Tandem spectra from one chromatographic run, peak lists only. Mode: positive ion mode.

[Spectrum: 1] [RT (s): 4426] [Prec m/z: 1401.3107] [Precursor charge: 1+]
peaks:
1384.4357|16
1356.5161|4
1342.7642|5
869.9675|8
868.8920|10
850.0896|10
841.8771|16
827.9213|9
826.8982|10
815.8070|5
814.7981|7
800.7944|5
799.7463|100
798.7778|65
797.8756|6
796.8257|5
787.7219|6
786.7970|5
785.8312|10
784.9271|9
770.7057|7
742.8051|5

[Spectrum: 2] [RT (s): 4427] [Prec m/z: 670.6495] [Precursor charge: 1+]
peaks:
661.5900|4
653.6417|25
652.6794|47
636.6525|7
626.4803|3
614.6522|4
611.1398|3
610.4742|10
607.6271|3
597.2189|3
594.6319|4
553.8073|100
552.8468|23
551.8520|7
541.0967|3
539.8878|3
525.5734|8
495.2519|3
483.4850|7
414.2731|5
403.4403|3
340.3295|3

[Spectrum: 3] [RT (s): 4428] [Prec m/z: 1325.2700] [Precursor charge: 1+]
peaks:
1315.9570|6
1307.4789|52
1306.5176|11
1295.4537|8
1289.9182|6
1288.8959|10
1265.5663|18
1249.3387|8
1179.2380|7
1157.2511|6
987.1671|9
956.9580|12
807.8883|9
765.6417|7
764.6948|100
737.8138|25
736.8761|27
735.8658|6
722.8467|43
714.7001|6
593.8066|18
592.7205|26

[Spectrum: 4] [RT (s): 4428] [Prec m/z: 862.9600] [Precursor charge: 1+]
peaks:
846.0012|100
845.2006|55
844.2285|16
827.9025|4
802.9979|5
747.1138|4
742.6169|3
718.9727|3
606.8030|4
605.8860|6
603.6613|6
591.6877|6
590.8002|3
589.6290|14
578.7360|3
577.4972|18
575.6423|5
563.5199|27
549.6075|4
534.6953|7
372.3430|3
356.3802|9

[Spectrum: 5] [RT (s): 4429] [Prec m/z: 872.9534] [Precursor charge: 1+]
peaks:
856.0061|100
855.0177|84
837.9928|30
837.0140|5
831.1082|7
817.0153|4
815.0432|4
812.8297|7
788.8661|4
774.9586|19
687.6818|15
636.8055|16
604.6626|10
603.6292|26
601.6323|19
599.6851|5
577.7490|6
575.5868|25
573.5718|25
549.7017|8
532.6749|4
183.9996|6

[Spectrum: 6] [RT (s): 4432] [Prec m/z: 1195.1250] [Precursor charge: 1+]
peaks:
1185.8312|8
1178.3436|94
1177.3677|100
1150.5823|9
1135.3600|17
1121.3794|8
1107.4425|7
1068.2844|9
955.2897|7
953.6436|8
939.0352|37
938.2819|26
912.0792|18
890.7726|7
841.6688|20
826.9911|7
785.3064|25
731.1505|6
729.5575|7
675.5803|7
395.3836|7
283.2388|7

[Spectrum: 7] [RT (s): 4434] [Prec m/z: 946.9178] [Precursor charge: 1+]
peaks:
930.0798|100
929.3281|54
928.4688|22
912.1359|25
887.0988|9
884.1554|15
690.9276|16
675.8392|13
673.6648|44
661.9206|10
649.7531|16
647.7397|68
646.8926|11
645.7030|18
633.6824|7
622.7535|6
619.7250|11
603.7131|11
591.7553|16
590.9182|9
577.5944|15
563.6708|11

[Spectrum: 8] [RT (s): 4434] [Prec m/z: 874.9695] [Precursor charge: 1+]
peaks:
857.9470|60
856.9508|20
839.9658|7
839.0101|2
816.9564|2
814.8569|3
689.9426|2
629.6443|3
606.7716|2
605.7501|5
604.5010|3
603.6469|50
601.6432|13
590.7625|4
578.6899|2
577.6292|27
576.5743|2
575.6022|100
573.5865|3
551.6635|2
549.6080|5
519.6588|2

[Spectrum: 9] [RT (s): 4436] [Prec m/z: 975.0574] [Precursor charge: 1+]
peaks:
958.1167|100
957.2667|56
956.5508|20
940.1567|56
939.4805|11
922.0907|15
719.8584|8
718.8878|19
717.8870|33
716.8572|8
703.8120|14
701.8368|12
675.7898|96
674.8344|11
673.7502|14
651.7676|23
651.1016|11
649.8883|14
631.7198|7
605.5873|15
577.6997|11
369.3866|10

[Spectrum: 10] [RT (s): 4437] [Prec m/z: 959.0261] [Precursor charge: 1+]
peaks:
942.0742|56
941.3489|21
940.5743|9
924.0795|100
906.1946|12
899.0491|3
885.1649|3
687.6918|6
685.7001|3
675.7842|2
661.8063|3
659.6799|51
658.7032|4
657.6833|15
633.7983|7
632.7382|3
631.6096|23
629.7179|2
607.7852|3
605.6736|4
603.6233|21
575.6733|4

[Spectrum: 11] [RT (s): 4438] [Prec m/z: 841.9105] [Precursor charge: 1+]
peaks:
824.9481|10
824.0004|100
785.9683|7
781.8203|6
772.0341|6
758.0526|6
743.8306|7
729.9298|9
715.9486|8
701.9554|8
687.8568|8
673.8933|10
659.8839|7
645.8755|7
631.7853|5
617.7262|6
603.7534|5
589.7472|11
575.8195|5
533.5904|6
519.7050|5
184.0494|17

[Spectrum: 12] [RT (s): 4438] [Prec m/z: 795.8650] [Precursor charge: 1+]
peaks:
795.8544|4
664.7335|100
646.7229|6
356.3886|2
352.3941|14
132.1385|16
123.1171|3
109.1013|2

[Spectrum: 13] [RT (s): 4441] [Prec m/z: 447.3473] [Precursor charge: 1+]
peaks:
431.2426|3
430.3186|2
429.2742|8
417.2623|1
389.2248|1
388.1831|2
387.2608|2
373.2511|1
329.8818|1
307.2439|27
290.0228|1
289.0898|100
287.2983|1
167.0793|1
149.0600|5
141.1135|63
99.0901|15
85.0870|17

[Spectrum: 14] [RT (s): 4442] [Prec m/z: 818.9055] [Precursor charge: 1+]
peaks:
801.9941|100
800.9595|51
633.7200|7
590.8481|4
563.7998|4
562.7972|9
549.6771|4
534.8090|5
184.0428|4

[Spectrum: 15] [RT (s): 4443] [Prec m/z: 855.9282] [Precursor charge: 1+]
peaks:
838.8192|12
838.0370|100
800.0012|17
798.0054|8
786.0983|10
772.0057|13
757.9491|9
743.8871|9
729.9529|9
715.9150|10
701.8649|10
687.8967|13
673.8561|12
659.8395|9
645.8428|10
631.8044|10
617.8362|8
603.8242|13
589.7560|11
575.8143|8
561.6764|8
477.6798|9

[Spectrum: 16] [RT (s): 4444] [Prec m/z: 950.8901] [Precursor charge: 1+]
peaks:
942.2185|3
934.7631|3
933.9480|19
933.0288|26
932.0797|9
922.2184|3
914.9486|4
904.9116|4
891.0404|4
866.1851|4
820.0925|10
806.2025|3
691.9083|6
679.6846|5
677.7825|25
663.7318|4
651.6501|100
649.7228|7
627.7236|5
551.6442|6
537.6295|4
369.4110|6

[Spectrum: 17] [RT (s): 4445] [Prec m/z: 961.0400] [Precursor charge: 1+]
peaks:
944.0939|100
943.4360|30
942.6008|5
926.1299|81
925.5198|8
908.0782|10
901.9644|3
901.1091|3
689.7900|5
687.7219|15
663.7598|3
661.7219|49
660.7343|6
659.7604|17
633.7239|7
632.7352|3
605.6494|21
604.8170|5
603.6509|6
577.6013|20
549.5830|4
356.2139|3

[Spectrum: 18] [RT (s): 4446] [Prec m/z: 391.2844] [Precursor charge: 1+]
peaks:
374.2632|1
373.3693|9
333.2249|2
331.3339|1
280.0635|1
279.1165|100
261.1047|17
260.2800|5
167.0189|14
148.9981|77
113.0959|29
71.1033|11

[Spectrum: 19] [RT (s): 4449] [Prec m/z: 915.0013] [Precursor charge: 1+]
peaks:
898.0452|83
897.0775|100
883.1851|6
880.0436|34
879.0347|12
873.2103|6
871.2351|4
859.0786|4
857.1017|10
855.0574|5
817.0507|4
774.9747|4
658.8702|4
632.7659|5
631.7104|5
629.6330|6
620.7873|4
617.6130|5
615.6774|10
592.8198|6
590.7509|3
589.6063|3

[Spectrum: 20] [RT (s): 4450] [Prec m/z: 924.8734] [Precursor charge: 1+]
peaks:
909.0532|5
907.9637|46
907.1425|100
906.2789|15
896.9789|9
889.9246|4
889.0200|4
865.2664|7
839.6027|5
671.2538|5
653.6426|5
651.7566|29
643.5807|4
642.7324|4
629.6841|5
627.7311|8
625.6666|29
603.6500|20
601.6273|7
573.3256|4
562.9280|5
556.7378|5

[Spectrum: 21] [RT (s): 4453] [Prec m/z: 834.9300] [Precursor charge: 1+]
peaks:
817.8981|78
816.9347|92
799.4115|13
792.8118|8
790.9337|10
776.7257|24
775.7363|19
774.8625|22
747.5986|9
680.8907|100
649.5719|7
638.7866|12
635.5892|10
589.6699|8
577.7384|7
563.6327|16
561.6643|8
549.5709|16
535.5581|18
466.5289|14
356.2733|7
355.2263|8

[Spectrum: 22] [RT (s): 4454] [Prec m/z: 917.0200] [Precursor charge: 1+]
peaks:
900.0042|100
899.0613|84
898.1056|8
885.1117|3
882.0664|29
881.0522|4
875.0686|3
857.0657|7
660.8077|3
650.8058|5
643.7222|3
632.7429|4
631.5763|5
617.6847|44
615.4330|4
603.5715|21
594.8353|7
592.7873|7
591.6798|4
589.7394|4
577.6787|4
356.2022|6

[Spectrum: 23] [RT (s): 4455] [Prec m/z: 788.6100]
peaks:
186.0783|1
185.0773|5
184.0737|100
125.0001|3

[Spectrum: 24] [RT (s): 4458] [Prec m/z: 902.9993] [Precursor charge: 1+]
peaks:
886.0052|62
884.9631|9
883.6799|1
867.8544|2
666.9727|1
631.7175|2
629.7051|5
605.6794|5
604.5858|3
603.6354|100
602.8698|4
601.7150|3
577.5718|5
575.5758|2

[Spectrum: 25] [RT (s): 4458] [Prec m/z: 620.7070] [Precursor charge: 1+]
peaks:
621.1521|1
621.1035|1
621.0567|1
621.0107|1
620.9632|1
620.9175|1
620.8687|1
620.7077|100
620.5438|1
620.4957|1
620.4496|1
620.4025|1
620.3563|1
619.6962|10

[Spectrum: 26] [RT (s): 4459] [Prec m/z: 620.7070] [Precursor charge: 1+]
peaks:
620.8496|100
619.9598|12

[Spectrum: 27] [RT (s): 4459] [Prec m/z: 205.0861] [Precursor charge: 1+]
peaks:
188.1646|42
187.1490|43
163.1135|38
162.9370|42
161.8365|30
149.1325|100
147.8968|30
135.8377|29
135.1170|69
121.1013|48
96.0083|31
92.0527|37

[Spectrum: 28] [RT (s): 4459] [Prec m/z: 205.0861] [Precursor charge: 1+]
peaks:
188.2388|53
187.1496|65
163.0986|25
159.9205|2
149.0710|100
145.1106|29
143.8558|4
143.1869|8
134.9567|39
133.0197|3
131.1693|6
123.0662|7
121.1444|6
118.0904|3
117.1142|15
109.1300|10
95.0305|6

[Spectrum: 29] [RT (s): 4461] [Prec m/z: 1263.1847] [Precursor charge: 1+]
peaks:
1246.3234|100
1245.4060|46
1205.5575|5
1203.3386|10
1166.3756|5
1148.9204|14
1096.3713|6
1027.0547|8
1023.0996|6
970.0377|6
857.9307|6
758.0122|5
755.8207|10
749.9088|6
725.7667|7
711.8583|5
687.6666|7
655.5930|5
650.6532|10
533.7145|5
529.6465|5
489.7034|11

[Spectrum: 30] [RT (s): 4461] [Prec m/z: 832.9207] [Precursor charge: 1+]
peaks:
823.8298|6
817.0654|6
815.9404|100
814.9606|75
803.0764|11
797.9663|13
789.2150|8
787.0139|11
775.0470|5
773.0779|10
730.8368|5
717.4713|6
647.7784|7
594.7117|5
590.6979|5
576.8083|9
565.4544|5
552.8740|9
356.2828|28
355.1213|14
282.2466|5
185.1385|5

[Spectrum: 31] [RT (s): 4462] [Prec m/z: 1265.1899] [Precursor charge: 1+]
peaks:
1255.9203|7
1248.4882|100
1247.5060|81
1221.2317|6
1205.7852|10
1194.5529|5
1187.4634|7
1092.3501|6
1091.1638|6
1077.4084|6
1059.1794|7
1027.0051|6
1011.0543|7
967.0165|6
927.0559|6
804.0953|5
682.8810|5
627.8041|5
624.8128|6
598.6860|5
543.6536|5
465.7313|6

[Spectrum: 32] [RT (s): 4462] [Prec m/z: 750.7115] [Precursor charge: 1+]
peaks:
741.8348|10
733.6744|35
732.7362|100
718.5979|9
715.6990|11
714.6531|6
707.5646|11
700.6047|7
692.1256|11
690.7988|12
662.7659|9
660.9999|16
648.7175|6
632.8199|10
606.6818|6
604.8593|17
576.6617|23
552.8148|7
390.3514|51
369.4489|76
364.4458|6
361.2980|12

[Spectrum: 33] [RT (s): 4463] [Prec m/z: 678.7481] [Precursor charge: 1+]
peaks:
661.5950|11
660.7480|15
634.7480|4
632.8332|1
622.8372|1
618.6248|2
590.7927|4
548.6613|2
524.6303|1
520.6580|2
436.5143|1
356.3951|30
352.4342|2
340.3936|14
339.3835|3
338.3911|17
323.3587|2
310.3391|6
300.3167|36
282.3352|2
272.2816|100
254.3189|1

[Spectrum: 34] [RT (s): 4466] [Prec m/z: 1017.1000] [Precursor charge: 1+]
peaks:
1000.1072|100
999.1141|97
982.2371|29
980.8328|8
972.7980|9
964.2928|11
962.1499|14
961.2335|13
957.6958|9
956.9122|26
954.3265|9
899.4205|8
761.0291|8
743.9818|16
717.8392|61
716.7917|20
715.8274|20
690.8317|9
689.8445|25
605.7004|41
603.6588|10
577.7836|14

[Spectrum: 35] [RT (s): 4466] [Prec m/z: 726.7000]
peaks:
609.6747|100
608.6693|18
595.6671|3
581.6479|4
390.2765|4
364.2625|4
363.2898|25
339.2886|3
337.2738|25
165.1628|2
132.1376|2
121.1002|1
118.1230|8
109.1019|2
95.0856|2

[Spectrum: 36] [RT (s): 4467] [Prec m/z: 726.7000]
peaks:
709.6600|15
708.7146|27
708.0841|7
691.6626|2
683.5927|2
668.6383|5
667.5782|3
666.6594|8
650.6611|2
610.6698|3
609.7693|100
608.7631|43
595.7872|5
581.7687|7
580.7829|4
390.2927|23
388.3309|3
369.4351|3
364.2681|21
363.3010|8
357.2978|2
337.2614|5

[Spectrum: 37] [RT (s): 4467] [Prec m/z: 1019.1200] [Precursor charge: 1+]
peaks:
1002.0966|34
1001.1628|100
984.1609|5
983.2318|11
945.4733|4
773.8383|6
745.8680|53
719.8134|38
717.7650|87
691.8740|14
689.8375|20
663.7847|9
661.7826|8
635.6304|6
633.6849|12
620.8820|10
607.6687|22
606.7031|4
605.6508|41
579.5847|23
551.6405|17
523.5342|5

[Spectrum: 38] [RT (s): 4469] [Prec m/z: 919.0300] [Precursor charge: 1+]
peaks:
902.0593|100
901.3506|73
900.6243|30
883.9521|13
874.1431|7
859.7760|15
858.8939|16
830.9529|7
667.6353|10
650.7007|23
636.8401|9
631.7657|12
619.7461|45
618.7740|10
617.7605|31
605.7761|24
604.7781|9
603.6726|7
591.7854|8
577.7294|9
550.6443|13
356.1943|8

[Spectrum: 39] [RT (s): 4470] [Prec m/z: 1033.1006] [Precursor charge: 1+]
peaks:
1015.7999|37
1015.0632|100
1005.2227|16
1000.0787|53
998.2263|34
997.1862|14
989.4637|13
983.9469|13
982.1378|15
980.1879|12
972.7457|17
968.1064|21
799.8597|11
781.1514|10
759.8737|10
750.5765|14
732.0343|13
724.8115|11
697.0436|11
675.6606|14
625.6984|10
537.5106|12

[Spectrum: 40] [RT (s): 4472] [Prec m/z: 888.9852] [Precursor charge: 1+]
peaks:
872.0342|100
871.0145|61
854.9506|3
853.8417|5
844.8810|3
830.9390|3
829.8938|4
829.0570|9
828.3964|3
632.7251|3
603.6635|11
594.8484|3
591.6884|9
590.7344|6
589.6173|28
577.7413|4
576.7233|7
564.7789|3
563.7002|3
548.7451|3
356.3245|3

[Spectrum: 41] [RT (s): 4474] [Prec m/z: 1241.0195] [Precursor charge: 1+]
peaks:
1225.2103|12
1224.2452|100
1206.2455|8
1186.3055|7
1181.9872|9
1166.5027|10
1120.2358|8
1110.1731|12
1077.5514|7
960.9822|10
873.8196|8
857.4396|6
681.7124|18
664.6832|7
657.5590|7
653.5054|7
651.4618|6
639.7155|11
638.6672|18
637.8502|7
634.9038|13
578.7927|10

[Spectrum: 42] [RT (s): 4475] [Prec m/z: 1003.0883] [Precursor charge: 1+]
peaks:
986.1527|100
985.1346|62
974.2024|6
971.1558|7
968.2255|85
967.0990|12
961.1472|9
950.1603|11
947.1073|8
943.0828|17
929.0594|10
918.8177|6
905.4747|5
862.9656|5
720.8242|5
703.7584|13
701.8645|6
631.9348|5
603.6101|5
591.5687|5
590.7018|5
529.4885|5

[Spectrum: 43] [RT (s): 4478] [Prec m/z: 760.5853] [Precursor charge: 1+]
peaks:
743.7098|2
742.8356|7
741.9166|3
702.7360|2
700.5392|2
619.7291|1
590.7921|1
534.6317|11
520.5594|7
518.6891|1
505.1940|2
504.4269|3
496.4279|1
492.5796|11
462.6597|1
280.9481|2
184.0297|100

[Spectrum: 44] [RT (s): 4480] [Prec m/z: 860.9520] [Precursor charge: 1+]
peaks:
860.9548|100
842.9224|6
762.4366|5
721.9518|5
718.8585|4
677.8645|5
664.7236|4
593.1779|4
376.7318|3
356.3903|11
313.3471|3
301.7904|4
223.8047|4
217.1086|4
213.2677|3
184.0736|32
138.1406|3

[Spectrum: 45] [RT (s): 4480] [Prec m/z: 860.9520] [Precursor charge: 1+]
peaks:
844.9652|2
844.0043|100
842.9769|22
817.0289|1
815.0544|7
802.9644|2
800.9916|3
799.8521|1
608.5796|1
604.8782|2
603.7745|3
592.7447|4
591.6780|2
589.7825|3
580.7478|2
577.7122|2
576.6976|2
575.6342|3
561.5544|3
549.6453|1
548.7336|2
538.8144|1

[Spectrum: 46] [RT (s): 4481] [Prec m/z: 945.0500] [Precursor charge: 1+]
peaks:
928.9708|2
928.0697|100
927.0497|49
925.6305|2
914.2190|2
910.0775|7
909.3810|5
902.4440|2
900.1698|2
899.0795|2
887.1493|4
886.1178|3
885.2102|5
840.5168|2
660.8884|2
650.8800|4
645.5282|7
632.7642|3
631.7765|5
617.6375|5
603.6355|2
356.3350|2

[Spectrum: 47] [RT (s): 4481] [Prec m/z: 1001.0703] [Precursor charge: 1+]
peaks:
992.5211|75
930.3725|75
812.8176|59
810.1240|64
771.4947|65
552.7046|64
531.1923|52
500.3574|60
484.5136|58
397.7796|59
378.2219|56
299.8164|63
264.9344|49
263.1094|54
255.2491|58
243.1755|100
201.9975|62
172.0086|60
157.9082|61
128.0627|58
106.8980|62

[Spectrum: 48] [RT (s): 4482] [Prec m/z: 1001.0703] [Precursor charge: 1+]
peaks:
984.2042|51
983.1564|94
970.0800|3
966.1379|100
965.1892|10
959.1594|3
948.1985|13
943.1185|5
942.1039|3
941.1042|10
939.0532|3
928.4845|4
927.2146|20
896.8568|3
760.8921|4
744.7473|4
730.5067|5
701.8041|14
603.6827|4
538.6252|5
479.3803|3
337.4150|3

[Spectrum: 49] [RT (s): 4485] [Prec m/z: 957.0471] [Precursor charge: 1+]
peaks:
940.0770|93
939.2301|100
938.5100|15
925.1022|5
922.1254|40
921.3477|10
901.2087|4
899.1644|10
897.1284|7
873.1577|4
859.0858|5
701.8932|6
675.8029|8
673.7640|11
657.6892|37
655.7091|12
633.7142|5
632.6328|5
631.6616|17
629.6692|14
605.6369|11
603.7467|10

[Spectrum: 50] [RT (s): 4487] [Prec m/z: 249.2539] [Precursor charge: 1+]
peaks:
231.1165|2
221.1328|2
132.1384|100
118.1228|39

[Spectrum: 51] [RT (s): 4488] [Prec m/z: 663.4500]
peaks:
645.7191|6
644.7120|9
607.3915|55
574.6267|4
551.3298|100
495.2670|61
461.9884|4
436.5074|3
357.3916|15
356.3893|69
352.3969|5
340.3906|6
339.3838|8
338.3784|36
336.3615|3
328.8656|3
282.3174|7
280.3027|3
111.1165|4
97.1015|5

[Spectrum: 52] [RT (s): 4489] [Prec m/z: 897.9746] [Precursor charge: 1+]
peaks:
880.9784|15
880.0709|100
871.2323|11
842.0630|15
827.9855|14
814.0140|14
799.9943|14
786.0179|7
772.0902|13
758.0083|9
743.8724|9
729.9869|9
715.9681|11
687.8538|10
673.8451|7
659.8389|7
645.8469|10
631.8906|9
617.7611|8
603.7699|8
589.7526|11
547.6227|8

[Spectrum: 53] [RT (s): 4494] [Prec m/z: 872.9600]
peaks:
872.9536|63
854.9091|2
603.5370|2
601.5238|3
575.5081|3
573.4888|4
340.3599|3
264.2632|1
186.0766|1
185.0783|4
184.0737|100
165.1641|1
124.9996|1
123.1168|2
111.1174|2
109.1014|2
95.0857|1

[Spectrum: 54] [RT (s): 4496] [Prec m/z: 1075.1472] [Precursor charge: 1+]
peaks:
1058.1647|100
1057.3564|83
1040.2310|36
1027.8834|94
1022.2078|20
1015.1873|28
1012.2679|18
1010.2621|19
998.1162|29
804.1497|21
801.8646|51
800.9061|42
775.9204|71
775.0134|40
773.8916|25
772.9873|31
689.8024|17
662.8797|37
607.7300|16
606.7393|34
579.7389|33
578.7667|29

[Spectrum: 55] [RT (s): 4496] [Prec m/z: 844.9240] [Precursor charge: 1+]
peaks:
844.9225|100
185.0771|1
184.0736|20

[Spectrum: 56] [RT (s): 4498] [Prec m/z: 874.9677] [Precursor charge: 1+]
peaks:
857.9955|92
856.9912|39
844.9473|3
839.7371|4
787.2118|3
689.7941|4
629.6947|4
605.8022|6
604.7654|6
603.6021|57
601.6537|20
590.6798|8
577.5973|23
576.9261|7
575.5798|100
562.8448|8
552.7881|4

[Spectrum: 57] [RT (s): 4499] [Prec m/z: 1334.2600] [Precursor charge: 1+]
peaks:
1317.3877|100
1316.5200|67
1315.4508|12
1305.5804|9
1298.6637|9
1274.4633|25
1270.3636|9
1235.5226|8
1206.3214|7
1135.1627|7
1040.8097|13
1030.0789|9
1024.2843|16
799.9164|12
752.7945|8
722.8123|8
627.6304|7
620.6480|9
614.7116|9
599.7679|7
440.4915|7
341.3193|8

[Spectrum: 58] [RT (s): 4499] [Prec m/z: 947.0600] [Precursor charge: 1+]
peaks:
930.1075|100
929.0271|36
916.0529|2
915.3271|3
912.2810|3
886.8885|4
884.1448|2
848.7891|2
846.6708|1
706.9824|2
692.7047|1
679.0610|2
673.8352|2
662.8966|3
647.7269|5
646.9094|2
633.6929|3
624.8918|2
621.8785|2
619.6569|2
606.8448|3
356.4284|5

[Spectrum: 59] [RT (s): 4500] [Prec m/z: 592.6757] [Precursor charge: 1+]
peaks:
574.6495|100

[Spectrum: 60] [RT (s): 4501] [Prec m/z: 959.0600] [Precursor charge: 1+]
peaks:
942.9419|4
942.1199|100
941.3671|45
940.6007|17
924.0947|18
923.1901|3
899.8143|3
898.8817|7
861.1335|4
687.7888|3
685.7451|3
676.7709|3
661.8467|3
659.7466|46
658.8122|4
657.7683|10
633.7676|5
631.6602|19
607.7458|3
603.6943|15
356.1694|5
342.3324|3

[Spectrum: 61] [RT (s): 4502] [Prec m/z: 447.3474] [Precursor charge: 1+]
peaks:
431.2248|5
430.2746|1
429.4576|6
389.3310|1
387.1985|2
307.1968|27
290.0782|2
289.1475|100
287.7834|4
149.0668|5
141.1009|60
99.0996|11
85.0991|15
83.1061|1

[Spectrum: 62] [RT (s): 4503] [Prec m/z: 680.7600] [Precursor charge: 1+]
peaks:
680.7617|19
661.7252|1
358.3955|54
357.3925|100
356.3893|49
353.3949|1
352.3919|2
340.3853|1
339.3825|4
338.3774|3
303.9084|1

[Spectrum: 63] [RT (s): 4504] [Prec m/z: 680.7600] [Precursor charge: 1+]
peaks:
663.6593|6
662.7662|15
662.1442|5
644.8107|2
636.4888|1
624.6309|2
622.5441|2
621.3364|2
620.5332|2
359.1072|7
358.4365|100

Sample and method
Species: Homo sapiens
Mass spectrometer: LTQ Orbitrap Velos
Preparation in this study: MPLEx chloroform/methanol extraction of cells; lipid (organic) phase dried and analysed by reversed-phase LC-MS/MS on LTQ Orbitrap Velos, positive mode, HSS T3 column.
Material: primary human airway epithelial cells
Method: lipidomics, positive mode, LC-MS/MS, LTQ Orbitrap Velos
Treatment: mock infection
Time: 36 h
Extract: MPLEx chloroform/methanol, lipid phase
Project: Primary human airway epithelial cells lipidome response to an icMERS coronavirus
